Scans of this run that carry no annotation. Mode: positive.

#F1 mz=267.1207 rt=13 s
picco 138.974: 21 / picco 154.968: 21 / picco 162.994: 31 / picco 182.963: 37 / picco 190.990: 56 / picco 192.988: 23 / picco 200.974: 33 / picco 218.984: 100 / picco 219.985: 36 / picco 220.982: 46

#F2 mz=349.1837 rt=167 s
picco 156.079: 5 / picco 190.051: 7 / picco 197.097: 5 / picco 208.074: 5 / picco 231.114: 5 / picco 236.074: 7 / picco 249.121: 7 / picco 254.080: 8 / picco 271.107: 5 / picco 349.183: 100

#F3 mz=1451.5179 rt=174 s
picco 234.120: 11 / picco 262.111: 26 / picco 263.112: 11 / picco 292.140: 19 / picco 308.134: 7 / picco 389.169: 7 / picco 407.182: 100 / picco 408.181: 26 / picco 553.241: 36 / picco 569.233: 7

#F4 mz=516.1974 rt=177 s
picco 148.079: 7 / picco 269.127: 7 / picco 293.084: 6 / picco 295.109: 16 / picco 313.119: 100 / picco 314.124: 23 / picco 339.098: 20 / picco 372.138: 6 / picco 454.201: 6 / picco 480.178: 6

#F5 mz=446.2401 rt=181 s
picco 86.096: 8 / picco 102.093: 100 / picco 123.117: 34 / picco 145.049: 16 / picco 176.102: 6 / picco 184.168: 10 / picco 208.107: 7 / picco 327.107: 7 / picco 411.129: 7 / picco 446.239: 43

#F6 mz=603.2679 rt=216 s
picco 227.060: 19 / picco 245.070: 37 / picco 246.074: 4 / picco 263.081: 59 / picco 264.085: 5 / picco 281.091: 4 / picco 415.164: 100 / picco 416.168: 22 / picco 417.168: 4 / picco 433.174: 5

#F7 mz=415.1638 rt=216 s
picco 189.044: 4 / picco 209.049: 14 / picco 227.060: 55 / picco 228.064: 4 / picco 245.070: 100 / picco 246.072: 9 / picco 263.081: 78 / picco 264.085: 9 / picco 281.092: 5 / picco 415.166: 6

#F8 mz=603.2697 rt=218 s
picco 227.061: 23 / picco 245.071: 40 / picco 246.076: 4 / picco 263.081: 71 / picco 264.083: 9 / picco 415.164: 100 / picco 416.167: 13 / picco 417.171: 5 / picco 419.172: 4 / picco 433.175: 7

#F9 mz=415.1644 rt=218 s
picco 171.030: 8 / picco 189.046: 7 / picco 209.048: 15 / picco 227.059: 49 / picco 245.070: 100 / picco 246.075: 8 / picco 263.082: 56 / picco 264.082: 7 / picco 413.253: 9 / picco 415.165: 8

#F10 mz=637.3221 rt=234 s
picco 287.138: 11 / picco 305.151: 16 / picco 343.165: 32 / picco 344.175: 100 / picco 345.175: 18 / picco 469.258: 19 / picco 470.259: 4 / picco 512.237: 11 / picco 513.243: 4 / picco 637.321: 40

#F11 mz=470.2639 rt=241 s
picco 110.072: 13 / picco 126.091: 8 / picco 156.079: 14 / picco 166.086: 8 / picco 340.248: 10 / picco 344.174: 7 / picco 345.183: 100 / picco 346.186: 30 / picco 468.307: 20 / picco 470.264: 59

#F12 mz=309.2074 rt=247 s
picco 205.077: 6 / picco 206.084: 21 / picco 207.089: 11 / picco 234.080: 4 / picco 235.087: 10 / picco 263.082: 100 / picco 264.085: 17 / picco 281.093: 9 / picco 291.078: 3 / picco 292.226: 8

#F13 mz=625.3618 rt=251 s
picco 393.970: 3 / picco 455.988: 3 / picco 468.250: 4 / picco 477.992: 5 / picco 540.007: 12 / picco 541.011: 3 / picco 558.015: 4 / picco 593.336: 3 / picco 622.029: 100 / picco 623.032: 25

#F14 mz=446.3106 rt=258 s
picco 121.066: 7 / picco 136.063: 35 / picco 137.051: 10 / picco 142.087: 29 / picco 143.090: 9 / picco 160.098: 100 / picco 161.100: 13 / picco 260.184: 22 / picco 261.189: 7 / picco 446.309: 20

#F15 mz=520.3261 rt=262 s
picco 83.051: 3 / picco 136.084: 3 / picco 159.117: 4 / picco 261.109: 3 / picco 384.255: 5 / picco 402.268: 6 / picco 420.279: 5 / picco 518.288: 2 / picco 518.340: 3 / picco 520.327: 100

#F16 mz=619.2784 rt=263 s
picco 148.077: 15 / picco 287.139: 18 / picco 289.156: 18 / picco 393.971: 19 / picco 413.978: 14 / picco 455.988: 19 / picco 475.993: 20 / picco 477.990: 33 / picco 540.007: 100 / picco 558.018: 34

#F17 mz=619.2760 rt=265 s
picco 289.944: 8 / picco 331.953: 12 / picco 393.970: 26 / picco 413.979: 11 / picco 415.971: 15 / picco 455.987: 20 / picco 475.995: 20 / picco 477.991: 40 / picco 540.006: 100 / picco 558.018: 33

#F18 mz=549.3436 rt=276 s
picco 299.177: 45 / picco 300.184: 100 / picco 301.188: 19 / picco 424.259: 11 / picco 425.266: 20 / picco 426.273: 8 / picco 549.344: 39

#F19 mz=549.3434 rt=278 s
picco 137.059: 3 / picco 299.177: 46 / picco 300.184: 100 / picco 301.188: 18 / picco 424.265: 10 / picco 425.268: 18 / picco 426.276: 13 / picco 547.271: 3 / picco 547.338: 5 / picco 549.344: 37

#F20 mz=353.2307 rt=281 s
picco 119.084: 7 / picco 185.101: 6 / picco 195.103: 6 / picco 223.096: 7 / picco 231.093: 9 / picco 269.103: 7 / picco 287.116: 20 / picco 305.133: 7 / picco 351.216: 15 / picco 353.231: 100

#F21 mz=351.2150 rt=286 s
picco 185.134: 9 / picco 231.092: 18 / picco 251.097: 24 / picco 257.106: 10 / picco 269.107: 40 / picco 287.118: 100 / picco 305.128: 63 / picco 323.138: 15 / picco 349.195: 23 / picco 351.214: 49

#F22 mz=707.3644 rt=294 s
picco 290.102: 10 / picco 379.166: 7 / picco 397.179: 6 / picco 439.189: 16 / picco 457.197: 11 / picco 458.201: 8 / picco 522.264: 8 / picco 582.279: 29 / picco 583.283: 16 / picco 707.363: 100

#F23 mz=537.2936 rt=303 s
picco 130.066: 100 / picco 131.071: 17 / picco 156.081: 14 / picco 159.091: 12 / picco 174.094: 34 / picco 185.071: 49 / picco 191.118: 21 / picco 331.085: 14 / picco 439.317: 53 / picco 440.321: 19

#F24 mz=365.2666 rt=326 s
picco 107.090: 4 / picco 121.063: 5 / picco 123.042: 12 / picco 123.117: 5 / picco 125.095: 5 / picco 137.102: 9 / picco 153.056: 4 / picco 179.073: 7 / picco 193.086: 7 / picco 365.268: 100

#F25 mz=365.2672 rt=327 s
picco 97.068: 8 / picco 121.064: 8 / picco 123.082: 5 / picco 193.086: 9 / picco 211.119: 5 / picco 237.106: 5 / picco 307.192: 5 / picco 309.166: 6 / picco 363.257: 7 / picco 365.267: 100

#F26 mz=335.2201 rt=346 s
picco 93.070: 7 / picco 107.089: 9 / picco 161.131: 6 / picco 181.086: 5 / picco 195.102: 5 / picco 221.116: 5 / picco 231.111: 7 / picco 247.084: 5 / picco 294.243: 5 / picco 335.220: 100

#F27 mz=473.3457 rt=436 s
picco 109.101: 4 / picco 123.042: 4 / picco 179.076: 3 / picco 197.120: 3 / picco 219.054: 4 / picco 237.111: 4 / picco 311.154: 3 / picco 355.215: 4 / picco 401.149: 3 / picco 473.344: 100

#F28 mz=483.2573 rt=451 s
picco 133.088: 44 / picco 177.089: 42 / picco 181.084: 89 / picco 195.100: 60 / picco 223.097: 49 / picco 237.109: 100 / picco 293.139: 47 / picco 295.151: 63 / picco 481.261: 45 / picco 481.365: 54

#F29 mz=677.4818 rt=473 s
picco 123.081: 1 / picco 139.074: 2 / picco 181.082: 2 / picco 237.113: 1 / picco 385.191: 2 / picco 674.435: 1 / picco 675.369: 1 / picco 675.425: 2 / picco 677.480: 100

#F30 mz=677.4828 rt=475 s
picco 123.043: 5 / picco 181.084: 5 / picco 211.090: 5 / picco 216.924: 4 / picco 253.141: 4 / picco 255.119: 7 / picco 267.120: 5 / picco 295.152: 5 / picco 349.217: 5 / picco 677.481: 100

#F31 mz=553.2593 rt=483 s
picco 123.040: 14 / picco 181.081: 8 / picco 209.082: 13 / picco 223.100: 8 / picco 237.112: 7 / picco 277.146: 7 / picco 419.182: 9 / picco 550.621: 8 / picco 551.269: 14 / picco 553.257: 100

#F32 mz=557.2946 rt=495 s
picco 123.043: 72 / picco 179.067: 54 / picco 181.084: 72 / picco 195.098: 63 / picco 197.079: 40 / picco 209.080: 49 / picco 237.111: 50 / picco 295.155: 53 / picco 301.212: 100 / picco 311.143: 42

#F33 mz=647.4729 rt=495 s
picco 123.042: 7 / picco 181.083: 10 / picco 193.083: 7 / picco 197.080: 5 / picco 211.092: 6 / picco 311.147: 8 / picco 329.156: 11 / picco 341.160: 8 / picco 645.478: 6 / picco 647.471: 100

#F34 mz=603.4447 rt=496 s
picco 123.043: 10 / picco 137.061: 13 / picco 139.074: 4 / picco 195.097: 5 / picco 197.080: 9 / picco 237.116: 6 / picco 295.153: 10 / picco 329.166: 5 / picco 385.198: 4 / picco 603.445: 100

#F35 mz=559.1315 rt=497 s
picco 123.042: 15 / picco 179.105: 6 / picco 181.085: 8 / picco 195.100: 11 / picco 197.080: 7 / picco 237.108: 7 / picco 251.123: 4 / picco 295.153: 8 / picco 311.149: 9 / picco 559.133: 100

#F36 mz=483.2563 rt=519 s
picco 123.044: 42 / picco 181.085: 48 / picco 183.062: 25 / picco 184.891: 26 / picco 193.086: 32 / picco 195.100: 45 / picco 237.110: 100 / picco 295.154: 60 / picco 481.275: 40 / picco 481.347: 36

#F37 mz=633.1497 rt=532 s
picco 123.042: 9 / picco 181.086: 6 / picco 193.086: 5 / picco 255.122: 7 / picco 295.153: 6 / picco 301.058: 6 / picco 329.158: 8 / picco 357.070: 6 / picco 631.340: 5 / picco 633.149: 100

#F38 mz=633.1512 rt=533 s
picco 123.044: 8 / picco 181.085: 6 / picco 183.067: 6 / picco 195.104: 5 / picco 237.107: 8 / picco 238.114: 5 / picco 327.142: 6 / picco 327.178: 7 / picco 329.157: 7 / picco 633.150: 100

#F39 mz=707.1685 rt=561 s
picco 123.043: 8 / picco 137.058: 4 / picco 197.080: 4 / picco 209.078: 4 / picco 295.155: 4 / picco 311.146: 4 / picco 329.158: 6 / picco 367.178: 4 / picco 705.370: 6 / picco 707.168: 100

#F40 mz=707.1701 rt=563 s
picco 137.060: 12 / picco 195.100: 10 / picco 197.079: 10 / picco 209.078: 8 / picco 221.112: 9 / picco 237.113: 11 / picco 255.120: 10 / picco 327.144: 7 / picco 329.160: 7 / picco 707.167: 100

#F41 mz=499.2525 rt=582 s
picco 123.042: 72 / picco 137.058: 32 / picco 179.068: 40 / picco 181.085: 41 / picco 193.085: 36 / picco 195.099: 51 / picco 197.079: 36 / picco 237.111: 100 / picco 295.153: 38 / picco 499.257: 32

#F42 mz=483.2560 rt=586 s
picco 123.043: 65 / picco 181.085: 50 / picco 195.099: 42 / picco 209.079: 46 / picco 223.095: 40 / picco 235.132: 41 / picco 237.109: 100 / picco 295.151: 50 / picco 481.239: 40 / picco 483.256: 35

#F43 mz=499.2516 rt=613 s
picco 123.043: 46 / picco 137.059: 28 / picco 181.085: 60 / picco 193.084: 32 / picco 195.101: 31 / picco 209.081: 38 / picco 237.111: 100 / picco 295.153: 48 / picco 309.169: 31 / picco 497.278: 24

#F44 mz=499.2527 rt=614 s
picco 123.043: 100 / picco 137.058: 41 / picco 179.070: 51 / picco 181.083: 64 / picco 195.101: 73 / picco 209.081: 36 / picco 237.111: 100 / picco 255.120: 45 / picco 295.155: 42 / picco 311.150: 36

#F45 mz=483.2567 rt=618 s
picco 123.042: 91 / picco 137.057: 29 / picco 179.069: 46 / picco 181.084: 41 / picco 195.101: 39 / picco 235.131: 39 / picco 237.111: 100 / picco 251.127: 37 / picco 295.153: 63 / picco 483.257: 34

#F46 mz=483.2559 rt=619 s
picco 123.043: 71 / picco 137.059: 30 / picco 181.083: 43 / picco 193.084: 35 / picco 195.099: 53 / picco 223.094: 38 / picco 235.130: 31 / picco 237.111: 100 / picco 295.152: 82 / picco 483.259: 36

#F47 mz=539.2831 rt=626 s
picco 123.043: 70 / picco 137.060: 33 / picco 181.086: 59 / picco 193.085: 32 / picco 195.101: 58 / picco 209.080: 43 / picco 237.112: 100 / picco 251.128: 37 / picco 282.281: 38 / picco 295.154: 46

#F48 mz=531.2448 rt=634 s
picco 123.043: 100 / picco 137.059: 42 / picco 179.106: 25 / picco 181.083: 39 / picco 197.079: 44 / picco 209.079: 57 / picco 237.110: 48 / picco 255.119: 27 / picco 267.120: 34 / picco 295.151: 24

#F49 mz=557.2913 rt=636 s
picco 123.042: 100 / picco 137.058: 61 / picco 158.966: 44 / picco 181.085: 86 / picco 195.099: 64 / picco 197.079: 54 / picco 209.080: 49 / picco 235.133: 50 / picco 237.111: 72 / picco 295.152: 99

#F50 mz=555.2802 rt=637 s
picco 123.042: 88 / picco 177.090: 31 / picco 179.068: 31 / picco 181.084: 64 / picco 193.085: 41 / picco 195.101: 58 / picco 197.079: 31 / picco 237.111: 100 / picco 295.152: 55 / picco 311.149: 28

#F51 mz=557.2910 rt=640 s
picco 123.042: 100 / picco 137.058: 61 / picco 181.085: 87 / picco 195.100: 40 / picco 197.079: 32 / picco 209.078: 36 / picco 237.112: 86 / picco 251.126: 40 / picco 295.152: 93 / picco 311.146: 47

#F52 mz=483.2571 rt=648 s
picco 123.042: 72 / picco 179.069: 42 / picco 181.085: 49 / picco 195.099: 36 / picco 209.081: 35 / picco 237.111: 100 / picco 251.125: 29 / picco 293.136: 28 / picco 295.152: 80 / picco 483.259: 39

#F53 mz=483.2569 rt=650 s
picco 123.042: 71 / picco 177.089: 28 / picco 179.070: 32 / picco 181.085: 44 / picco 195.099: 54 / picco 235.132: 31 / picco 237.111: 100 / picco 251.127: 26 / picco 295.154: 48 / picco 351.178: 23

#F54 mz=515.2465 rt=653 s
picco 123.043: 88 / picco 137.057: 61 / picco 181.084: 42 / picco 195.101: 35 / picco 197.080: 40 / picco 209.080: 44 / picco 237.110: 100 / picco 251.127: 31 / picco 255.121: 49 / picco 325.164: 38

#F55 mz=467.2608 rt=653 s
picco 123.043: 48 / picco 179.068: 31 / picco 179.105: 27 / picco 195.100: 38 / picco 209.080: 33 / picco 223.094: 29 / picco 237.111: 100 / picco 295.153: 81 / picco 465.241: 29 / picco 467.265: 37

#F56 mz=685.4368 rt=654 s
picco 123.042: 6 / picco 181.085: 3 / picco 209.081: 4 / picco 226.952: 3 / picco 237.110: 5 / picco 323.145: 4 / picco 329.160: 3 / picco 367.178: 3 / picco 369.192: 5 / picco 685.438: 100

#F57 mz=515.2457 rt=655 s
picco 123.043: 100 / picco 137.059: 46 / picco 181.085: 65 / picco 193.085: 30 / picco 195.100: 42 / picco 197.080: 56 / picco 209.080: 36 / picco 237.112: 78 / picco 251.127: 42 / picco 513.270: 33

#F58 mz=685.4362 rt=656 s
picco 123.042: 3 / picco 137.059: 3 / picco 197.080: 2 / picco 237.110: 3 / picco 251.128: 2 / picco 295.149: 2 / picco 311.148: 3 / picco 325.161: 2 / picco 329.161: 3 / picco 685.436: 100

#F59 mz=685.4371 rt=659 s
picco 123.042: 2 / picco 137.060: 1 / picco 181.083: 2 / picco 197.080: 1 / picco 209.081: 1 / picco 237.110: 2 / picco 295.154: 1 / picco 311.147: 1 / picco 325.160: 1 / picco 685.436: 100

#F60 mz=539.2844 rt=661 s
picco 123.043: 64 / picco 179.068: 42 / picco 181.084: 65 / picco 195.100: 44 / picco 197.082: 35 / picco 223.094: 41 / picco 235.134: 39 / picco 237.113: 100 / picco 251.124: 43 / picco 295.153: 63

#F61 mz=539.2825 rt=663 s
picco 123.042: 64 / picco 181.084: 66 / picco 193.085: 44 / picco 195.101: 56 / picco 223.096: 39 / picco 235.132: 44 / picco 237.111: 100 / picco 251.127: 62 / picco 295.151: 70 / picco 537.267: 42

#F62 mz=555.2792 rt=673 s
picco 123.043: 76 / picco 137.058: 37 / picco 179.069: 32 / picco 181.085: 69 / picco 193.085: 36 / picco 195.101: 54 / picco 197.080: 34 / picco 237.111: 100 / picco 251.128: 44 / picco 295.152: 67

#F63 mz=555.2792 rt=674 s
picco 123.043: 100 / picco 179.070: 35 / picco 181.085: 53 / picco 193.085: 43 / picco 195.098: 35 / picco 237.111: 100 / picco 251.127: 54 / picco 295.154: 82 / picco 311.147: 42 / picco 553.293: 36

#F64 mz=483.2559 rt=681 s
picco 123.042: 71 / picco 137.058: 38 / picco 179.069: 35 / picco 181.086: 59 / picco 195.100: 66 / picco 235.131: 45 / picco 237.111: 100 / picco 251.126: 39 / picco 295.152: 61 / picco 483.256: 46

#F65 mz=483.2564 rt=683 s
picco 123.043: 62 / picco 137.058: 28 / picco 179.069: 47 / picco 181.084: 44 / picco 195.100: 50 / picco 237.111: 100 / picco 251.125: 30 / picco 295.152: 53 / picco 481.274: 28 / picco 483.255: 32

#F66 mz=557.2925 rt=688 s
picco 123.043: 100 / picco 137.058: 58 / picco 181.085: 46 / picco 193.083: 34 / picco 195.100: 51 / picco 197.079: 43 / picco 237.110: 76 / picco 255.124: 33 / picco 295.153: 43 / picco 557.290: 41

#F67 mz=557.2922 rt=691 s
picco 123.043: 100 / picco 181.086: 41 / picco 195.100: 46 / picco 197.081: 51 / picco 237.110: 81 / picco 251.127: 46 / picco 255.121: 40 / picco 295.152: 51 / picco 309.165: 36 / picco 311.146: 35

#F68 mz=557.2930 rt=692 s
picco 123.042: 81 / picco 179.070: 37 / picco 181.085: 70 / picco 195.100: 71 / picco 197.080: 55 / picco 226.953: 36 / picco 237.111: 100 / picco 251.125: 36 / picco 255.122: 43 / picco 295.152: 71

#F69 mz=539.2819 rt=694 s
picco 123.043: 75 / picco 137.059: 32 / picco 181.085: 65 / picco 193.084: 32 / picco 195.100: 50 / picco 223.095: 32 / picco 235.130: 39 / picco 237.112: 100 / picco 282.280: 96 / picco 537.265: 33

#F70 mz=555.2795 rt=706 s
picco 123.042: 95 / picco 179.068: 44 / picco 181.085: 66 / picco 195.100: 45 / picco 197.080: 34 / picco 209.081: 34 / picco 235.130: 33 / picco 237.110: 100 / picco 251.126: 34 / picco 295.152: 45

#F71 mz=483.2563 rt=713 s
picco 123.043: 77 / picco 179.068: 46 / picco 181.084: 53 / picco 195.100: 60 / picco 209.078: 36 / picco 235.130: 37 / picco 237.111: 100 / picco 251.125: 29 / picco 295.151: 58 / picco 481.272: 28

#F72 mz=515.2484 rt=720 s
picco 123.043: 100 / picco 137.059: 33 / picco 179.068: 32 / picco 181.084: 43 / picco 195.100: 39 / picco 197.077: 36 / picco 211.093: 28 / picco 237.111: 61 / picco 255.120: 30 / picco 267.121: 28

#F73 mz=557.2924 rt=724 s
picco 123.042: 100 / picco 137.058: 37 / picco 181.084: 74 / picco 195.100: 44 / picco 197.079: 55 / picco 237.111: 69 / picco 251.126: 40 / picco 295.152: 76 / picco 369.189: 37 / picco 557.294: 42

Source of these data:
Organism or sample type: Rhinoceros unicornis
MS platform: maXis
Study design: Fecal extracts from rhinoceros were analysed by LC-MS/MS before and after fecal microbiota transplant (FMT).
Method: maXis C18 UHPLC positive
Extract: methanol
Material: feces
Dataset: SD Zoo - Rhino FMT - Maxis
Repository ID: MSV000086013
